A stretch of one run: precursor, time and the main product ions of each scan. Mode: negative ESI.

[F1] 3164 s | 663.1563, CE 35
strong (>30%): 563.227 631.073 587.140
weak (<5%): 588.170 618.388 589.300 617.062 619.176

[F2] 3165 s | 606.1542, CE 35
strong (>30%): 269.059 270.169 564.182 474.282 546.253
medium (5-30%): 563.355 473.317 545.222 444.115 311.103 312.134
weak (<5%): 443.151 587.200 456.254

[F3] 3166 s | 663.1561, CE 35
strong (>30%): 563.155 587.172 631.054
weak (<5%): 588.143 618.325 589.275

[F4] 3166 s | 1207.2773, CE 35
strong (>30%): 1119.208
medium (5-30%): 1163.124 1162.415
weak (<5%): 1120.722 751.216 1189.004 1186.839 979.316 1143.962

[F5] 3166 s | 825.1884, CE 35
strong (>30%): 781.290 807.266 780.671
medium (5-30%): 806.317 765.431 649.462 681.579 723.089 777.213 793.318 663.476 745.409 707.165 803.532

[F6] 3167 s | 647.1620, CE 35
strong (>30%): 605.202 587.136
medium (5-30%): 545.140
weak (<5%): 471.401 563.264 527.178 629.367 269.043 603.324

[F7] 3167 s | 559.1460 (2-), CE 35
strong (>30%): 751.190 506.308
medium (5-30%): 367.074 707.166 752.104 538.325 537.235 529.141 955.088 391.178 708.123 375.233 362.221
weak (<5%): 709.315

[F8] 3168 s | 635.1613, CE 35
strong (>30%): 299.067 593.212
medium (5-30%): 284.060 575.181 617.293 503.150 491.340 285.101
weak (<5%): 341.035 473.107 489.268 616.221 533.368 573.381

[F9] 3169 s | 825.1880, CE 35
strong (>30%): 807.379 808.322 782.644 795.793 793.416 794.284 781.804
medium (5-30%): 765.638 706.436 723.205 681.393 649.358 778.156 764.826

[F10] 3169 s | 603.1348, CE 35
strong (>30%): 559.289 585.336 438.756 399.184 427.231 558.640
medium (5-30%): 531.142 434.400 560.357 473.192 269.180 557.412 581.083 575.228

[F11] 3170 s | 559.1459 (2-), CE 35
strong (>30%): 751.175
medium (5-30%): 367.131 506.159 707.203 538.246 537.204 752.205 391.179 529.286 955.077 375.201
weak (<5%): 362.171 384.325 354.327

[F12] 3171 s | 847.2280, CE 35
strong (>30%): 803.157
weak (<5%): 829.318 785.595 563.262 828.678 593.138

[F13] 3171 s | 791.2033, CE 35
strong (>30%): 747.155
weak (<5%): 563.238 649.054 773.600 593.177 729.337 745.047

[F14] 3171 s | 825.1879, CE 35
strong (>30%): 782.195 807.483 781.453 649.507 765.432
medium (5-30%): 766.492 681.602 663.434 606.197 596.319 803.983 688.169 763.552 650.511

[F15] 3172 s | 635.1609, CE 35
strong (>30%): 299.081 593.238 284.049
medium (5-30%): 575.241 617.350 503.213 285.082 491.275
weak (<5%): 489.168 473.119 341.044 616.372 533.162 573.328

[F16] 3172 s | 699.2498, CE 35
strong (>30%): 655.165 680.210
medium (5-30%): 663.204 681.285 635.201 522.355 638.234 662.432 459.275 417.086
weak (<5%): 610.965 613.322 521.504 668.266

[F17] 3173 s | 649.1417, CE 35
strong (>30%): 313.152 589.225 607.088
medium (5-30%): 473.387 605.216 588.304 606.161 355.117 631.339 298.131 587.400
weak (<5%): 517.056 297.090 617.235

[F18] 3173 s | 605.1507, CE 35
strong (>30%): 269.081 563.188 473.194 545.169
medium (5-30%): 443.185
weak (<5%): 311.120 455.235 582.486

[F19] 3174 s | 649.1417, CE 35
strong (>30%): 473.301 313.117 314.085 474.417
medium (5-30%): 590.311 608.162 631.307 632.417 589.100 356.188 299.210
weak (<5%): 298.169 517.413 355.079

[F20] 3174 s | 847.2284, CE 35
strong (>30%): 803.181
weak (<5%): 829.451

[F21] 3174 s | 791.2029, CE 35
strong (>30%): 747.298
medium (5-30%): 746.565
weak (<5%): 773.268 647.403 615.179 545.252 587.227

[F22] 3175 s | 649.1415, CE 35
strong (>30%): 313.105 589.181 607.090
medium (5-30%): 473.311 605.277 588.383 606.221 355.190 631.414 298.108 587.517
weak (<5%): 297.124 516.812 604.370

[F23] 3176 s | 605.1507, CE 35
strong (>30%): 269.044 563.154 473.156 545.152
medium (5-30%): 311.125 443.198
weak (<5%): 455.128

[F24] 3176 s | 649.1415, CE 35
strong (>30%): 473.256 313.131 314.200
medium (5-30%): 474.378 608.138 631.255 607.420 590.326 632.362 589.574 298.022 299.121 355.068 355.954

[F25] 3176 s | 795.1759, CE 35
strong (>30%): 751.208 750.495
medium (5-30%): 777.357 618.425 776.278 619.455
weak (<5%): 749.430 735.204 563.148 647.157 705.332 773.071 617.225 748.443

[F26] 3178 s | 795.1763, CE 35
strong (>30%): 751.136
medium (5-30%): 750.395 618.438
weak (<5%): 777.245 776.240 563.118 651.426 772.990 619.426 735.297 617.666 731.153 675.026 647.103

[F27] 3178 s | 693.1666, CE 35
strong (>30%): 517.436 649.324 675.327 547.276 648.474 661.386
medium (5-30%): 516.294 674.318 617.353 631.163 643.254 670.611 619.213 499.418

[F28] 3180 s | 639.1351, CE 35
strong (>30%): 463.135
medium (5-30%): 477.166 301.075 315.137 300.067
weak (<5%): 323.240 621.396 620.263

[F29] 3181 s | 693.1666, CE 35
strong (>30%): 517.400 547.276 649.370 675.345 661.204
medium (5-30%): 631.441 453.236 674.257 648.232 618.441 571.334 660.103 617.117 315.169

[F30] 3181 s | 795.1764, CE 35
strong (>30%): 752.236 751.530
medium (5-30%): 778.358 619.490 736.238 764.173 693.733 720.008 457.538 620.244 777.445 578.303 653.875 675.063

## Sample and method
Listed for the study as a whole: Petroselinum crispum, blank sample
Acquired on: LTQ-FT (Thermo Fisher Scientific)
Sample: organism: Petroselinum crispum; cultivar: Paramount; tissue: shoot
Project: LC-MS analysis of parsley
